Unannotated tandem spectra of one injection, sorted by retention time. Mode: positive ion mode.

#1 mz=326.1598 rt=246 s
80.050 (21), 95.086 (16), 140.071 (16), 161.096 (16), 175.112 (18), 207.138 (17), 280.119 (23), 280.154 (100), 308.113 (29), 326.160 (80)

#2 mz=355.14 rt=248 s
203.107 (55), 217.123 (51), 231.102 (49), 245.117 (66), 273.112 (79), 291.123 (98), 309.133 (47), 319.118 (87), 337.131 (100), 355.140 (57)

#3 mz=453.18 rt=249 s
353.140 (41), 371.108 (46), 371.153 (64), 389.116 (45), 389.168 (49), 417.163 (55), 435.126 (41), 435.177 (60), 447.348 (59), 453.184 (100)

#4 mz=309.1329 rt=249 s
161.096 (53), 175.112 (45), 189.091 (49), 203.106 (59), 217.122 (68), 245.116 (84), 263.091 (43), 263.127 (60), 273.114 (58), 291.128 (100)

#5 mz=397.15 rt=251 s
241.123 (48), 269.117 (57), 273.112 (62), 287.128 (74), 315.122 (100), 333.134 (100), 351.145 (48), 361.129 (99), 379.138 (94), 397.146 (75)

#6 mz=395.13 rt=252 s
257.117 (41), 285.112 (42), 313.143 (47), 331.118 (63), 331.155 (44), 349.130 (50), 359.152 (48), 377.126 (67), 377.164 (50), 395.134 (100)

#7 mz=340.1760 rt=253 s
88.039 (14), 94.065 (17), 95.086 (8), 154.086 (9), 180.102 (5), 208.119 (7), 234.149 (6), 294.170 (100), 322.130 (6), 340.177 (63)

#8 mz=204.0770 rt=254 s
103.054 (9), 130.065 (3), 158.072 (18), 160.087 (100), 162.055 (4), 204.078 (20)

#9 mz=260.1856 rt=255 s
81.070 (22), 95.086 (23), 105.070 (21), 107.086 (21), 161.133 (21), 206.154 (99), 207.138 (26), 224.165 (87), 242.175 (100), 260.185 (64)

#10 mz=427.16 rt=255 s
257.117 (51), 285.112 (50), 299.128 (70), 317.138 (62), 327.122 (66), 345.134 (100), 363.147 (95), 373.127 (71), 391.141 (84), 409.151 (77)

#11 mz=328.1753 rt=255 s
75.044 (12), 84.045 (20), 93.070 (63), 111.080 (10), 116.071 (38), 121.101 (42), 130.050 (33), 145.050 (10), 162.076 (100), 328.177 (18)

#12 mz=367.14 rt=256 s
162.103 (8), 188.082 (26), 278.150 (9), 304.129 (2), 322.140 (100)

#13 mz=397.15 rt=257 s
199.112 (44), 227.107 (50), 269.117 (56), 273.113 (49), 287.128 (79), 315.122 (83), 333.134 (100), 351.146 (49), 361.129 (88), 379.138 (81)

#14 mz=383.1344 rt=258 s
273.112 (73), 301.107 (80), 301.144 (69), 319.118 (100), 319.155 (66), 337.128 (72), 347.113 (78), 347.150 (82), 365.126 (86), 383.134 (75)

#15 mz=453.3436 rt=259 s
96.081 (11), 113.107 (6), 114.091 (28), 209.165 (34), 226.192 (10), 227.176 (5), 228.160 (10), 322.249 (34), 435.333 (68), 453.344 (100)

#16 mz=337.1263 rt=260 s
150.078 (100), 245.116 (7), 273.113 (10), 273.149 (7), 291.124 (8), 301.108 (6), 301.144 (7), 319.121 (11), 319.157 (10), 337.130 (20)

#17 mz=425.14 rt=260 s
315.122 (65), 343.118 (66), 343.155 (54), 361.130 (100), 379.139 (55), 389.118 (75), 389.168 (61), 407.126 (68), 407.176 (59), 425.135 (89)

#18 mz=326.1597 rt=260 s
95.086 (41), 161.096 (21), 175.112 (33), 193.122 (20), 202.123 (21), 203.107 (30), 248.128 (27), 266.139 (16), 280.154 (54), 326.160 (100)

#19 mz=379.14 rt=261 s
269.118 (37), 287.128 (35), 297.112 (31), 315.123 (54), 315.159 (35), 333.135 (44), 343.156 (33), 361.131 (55), 361.169 (41), 379.141 (100)

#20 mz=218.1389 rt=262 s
95.086 (9), 97.065 (24), 113.096 (12), 115.075 (5), 143.070 (5), 155.107 (100), 201.112 (12)

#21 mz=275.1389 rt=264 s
157.101 (5), 200.094 (5), 212.107 (16), 228.090 (37), 229.099 (37), 229.137 (11), 239.120 (5), 242.105 (57), 257.129 (100), 275.139 (42)

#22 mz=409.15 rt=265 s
271.133 (35), 285.113 (32), 299.128 (53), 317.139 (35), 327.123 (54), 345.135 (76), 363.147 (38), 373.126 (53), 391.139 (83), 409.151 (100)

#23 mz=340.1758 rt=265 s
88.039 (31), 94.065 (7), 95.086 (30), 155.107 (7), 166.086 (9), 212.092 (5), 216.139 (9), 280.154 (12), 294.170 (66), 340.176 (100)

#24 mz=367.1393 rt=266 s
215.107 (50), 229.123 (42), 257.117 (60), 275.128 (48), 285.112 (48), 303.123 (81), 321.134 (56), 331.118 (64), 349.130 (87), 367.140 (100)

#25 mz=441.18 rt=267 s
313.144 (64), 331.120 (46), 331.151 (46), 341.139 (54), 359.150 (100), 377.117 (47), 377.164 (56), 387.147 (59), 405.161 (85), 423.174 (57)

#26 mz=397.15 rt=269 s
245.117 (47), 269.117 (61), 273.113 (56), 287.128 (77), 315.122 (100), 315.159 (45), 333.134 (97), 351.145 (47), 361.127 (83), 379.138 (97)

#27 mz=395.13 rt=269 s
285.112 (48), 285.148 (45), 303.123 (46), 313.143 (74), 331.118 (65), 331.155 (69), 359.151 (70), 377.124 (66), 377.163 (83), 395.133 (100)

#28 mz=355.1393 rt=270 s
203.107 (53), 217.122 (39), 231.102 (52), 245.117 (59), 263.128 (39), 273.112 (65), 273.149 (41), 291.123 (100), 319.118 (61), 337.129 (71)

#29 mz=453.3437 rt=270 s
100.112 (15), 114.091 (9), 196.170 (13), 209.165 (5), 213.196 (17), 223.145 (4), 322.249 (10), 326.281 (16), 435.334 (38), 453.344 (100)

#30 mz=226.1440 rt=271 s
79.054 (8), 93.070 (15), 107.086 (7), 121.101 (30), 131.086 (15), 148.112 (8), 149.096 (19), 166.123 (100), 208.134 (62), 226.144 (56)

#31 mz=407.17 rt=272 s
86.097 (35), 297.149 (35), 315.124 (34), 325.144 (36), 343.118 (58), 361.127 (35), 371.154 (37), 389.126 (50), 389.171 (48), 407.174 (100)

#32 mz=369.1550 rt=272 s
203.107 (47), 217.123 (55), 231.102 (45), 245.117 (53), 259.133 (73), 287.128 (95), 305.139 (97), 315.122 (47), 333.134 (89), 351.145 (100)

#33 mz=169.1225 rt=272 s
81.070 (2), 83.086 (3), 107.086 (2), 109.065 (3), 109.101 (62), 111.081 (97), 123.080 (2), 127.112 (100), 151.112 (3), 169.122 (24)

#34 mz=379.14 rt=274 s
241.123 (32), 269.118 (32), 287.128 (38), 297.112 (31), 315.123 (58), 333.135 (40), 343.155 (35), 361.130 (59), 361.168 (45), 379.139 (100)

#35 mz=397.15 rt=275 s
227.107 (46), 241.123 (45), 271.133 (44), 287.128 (70), 315.122 (79), 315.159 (50), 333.134 (100), 351.146 (53), 361.129 (87), 379.137 (74)

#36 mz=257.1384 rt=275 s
119.086 (29), 133.101 (17), 137.096 (79), 147.081 (23), 161.096 (20), 165.091 (100), 179.107 (28), 183.102 (88), 207.102 (31), 221.118 (43)

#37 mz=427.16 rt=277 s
271.133 (44), 299.127 (49), 317.139 (68), 327.123 (57), 331.118 (41), 345.134 (87), 363.146 (91), 373.126 (47), 391.138 (100), 409.150 (74)

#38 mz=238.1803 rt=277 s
81.070 (6), 105.070 (8), 107.086 (14), 119.086 (55), 121.101 (6), 133.101 (14), 161.133 (44), 165.091 (7), 175.148 (13), 238.180 (100)

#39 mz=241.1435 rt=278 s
85.029 (18), 99.044 (32), 107.086 (48), 125.096 (88), 139.076 (30), 149.060 (17), 167.071 (81), 183.102 (24), 205.123 (89), 223.133 (100)

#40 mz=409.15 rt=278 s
257.118 (40), 271.132 (34), 285.112 (35), 299.128 (59), 327.123 (49), 345.134 (70), 363.145 (48), 373.126 (62), 391.137 (76), 409.149 (100)

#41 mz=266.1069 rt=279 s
134.046 (4), 165.023 (3), 182.050 (100), 194.050 (3), 231.070 (8), 248.096 (17), 266.107 (55)

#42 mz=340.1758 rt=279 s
88.039 (51), 95.086 (28), 161.096 (11), 202.123 (16), 203.107 (12), 248.128 (14), 262.143 (11), 280.154 (50), 322.166 (11), 340.176 (100)

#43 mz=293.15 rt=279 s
112.076 (40), 164.071 (25), 178.087 (51), 196.097 (45), 202.123 (40), 232.134 (19), 248.128 (58), 275.133 (21), 276.123 (28), 293.148 (100)

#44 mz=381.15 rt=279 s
229.123 (39), 257.118 (36), 271.133 (54), 289.144 (38), 299.128 (58), 317.139 (76), 335.150 (51), 345.134 (64), 363.145 (75), 381.154 (100)

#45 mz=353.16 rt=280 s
243.138 (51), 261.112 (46), 271.133 (60), 289.108 (53), 289.143 (72), 307.118 (47), 317.139 (68), 335.113 (51), 335.150 (84), 353.161 (100)

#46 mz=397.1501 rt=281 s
241.122 (54), 245.117 (50), 269.118 (56), 287.128 (94), 315.123 (91), 333.134 (100), 351.145 (53), 361.126 (92), 379.135 (94), 397.144 (77)

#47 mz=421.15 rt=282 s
311.128 (23), 339.160 (21), 357.133 (27), 357.173 (17), 375.143 (20), 385.123 (20), 385.174 (18), 403.134 (32), 403.188 (19), 421.149 (100)

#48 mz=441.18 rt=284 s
285.113 (66), 313.144 (81), 331.154 (63), 341.138 (69), 345.135 (61), 359.151 (100), 377.119 (63), 387.142 (67), 405.158 (90), 423.168 (90)

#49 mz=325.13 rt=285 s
173.096 (58), 201.091 (58), 215.107 (80), 219.101 (61), 233.117 (71), 261.112 (99), 279.123 (79), 289.107 (57), 307.118 (100), 325.128 (95)

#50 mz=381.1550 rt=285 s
229.122 (39), 257.118 (46), 271.133 (55), 289.143 (43), 299.127 (59), 317.139 (100), 335.150 (47), 345.134 (71), 363.145 (99), 381.155 (89)

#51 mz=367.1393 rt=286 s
229.123 (49), 257.117 (54), 275.128 (52), 285.112 (55), 303.123 (95), 303.159 (49), 321.134 (62), 331.118 (51), 349.129 (97), 367.139 (100)

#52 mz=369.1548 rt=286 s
217.123 (51), 241.123 (46), 245.117 (58), 259.133 (76), 287.128 (100), 305.138 (99), 315.123 (52), 323.150 (49), 333.133 (85), 351.145 (100)

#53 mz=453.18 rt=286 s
283.133 (45), 311.128 (45), 353.139 (47), 371.149 (75), 389.162 (78), 399.141 (46), 417.157 (61), 435.171 (89), 447.348 (77), 453.180 (100)

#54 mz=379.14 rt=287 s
86.097 (44), 269.117 (37), 297.148 (42), 315.123 (58), 315.159 (44), 333.134 (46), 343.156 (43), 361.129 (52), 361.168 (54), 379.138 (100)

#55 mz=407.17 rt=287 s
255.138 (33), 283.133 (35), 297.149 (38), 325.144 (41), 343.119 (39), 343.155 (54), 371.151 (45), 389.124 (34), 389.165 (64), 407.174 (100)

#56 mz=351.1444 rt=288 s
161.096 (40), 241.123 (36), 245.118 (32), 259.133 (39), 269.117 (32), 287.128 (59), 305.139 (47), 315.123 (40), 333.135 (68), 351.146 (100)

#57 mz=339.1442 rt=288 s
173.096 (44), 215.107 (50), 229.123 (53), 257.118 (44), 261.113 (47), 275.128 (80), 293.139 (47), 303.123 (57), 321.135 (74), 339.144 (100)

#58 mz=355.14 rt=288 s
203.107 (61), 217.123 (48), 231.102 (52), 245.117 (84), 273.112 (77), 273.148 (52), 291.123 (100), 319.117 (82), 319.155 (56), 337.129 (81)

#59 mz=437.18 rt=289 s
309.148 (48), 313.143 (45), 327.159 (54), 355.117 (46), 355.156 (76), 373.124 (68), 373.169 (80), 401.166 (76), 419.131 (52), 419.180 (100)

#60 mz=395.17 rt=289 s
257.117 (46), 285.148 (69), 313.144 (71), 331.118 (58), 331.154 (81), 349.128 (48), 359.150 (84), 377.123 (54), 377.161 (90), 395.172 (100)

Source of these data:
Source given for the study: environmental samples
Instrument: Q Exactive
Sample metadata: latitude and longitude as deposited: 34.85 N, 121.42 W; method: C18 reverse phase, positive ESI, Q Exactive; extract: PPL solid-phase extraction, methanol elution; material: seawater dissolved organic matter
Title: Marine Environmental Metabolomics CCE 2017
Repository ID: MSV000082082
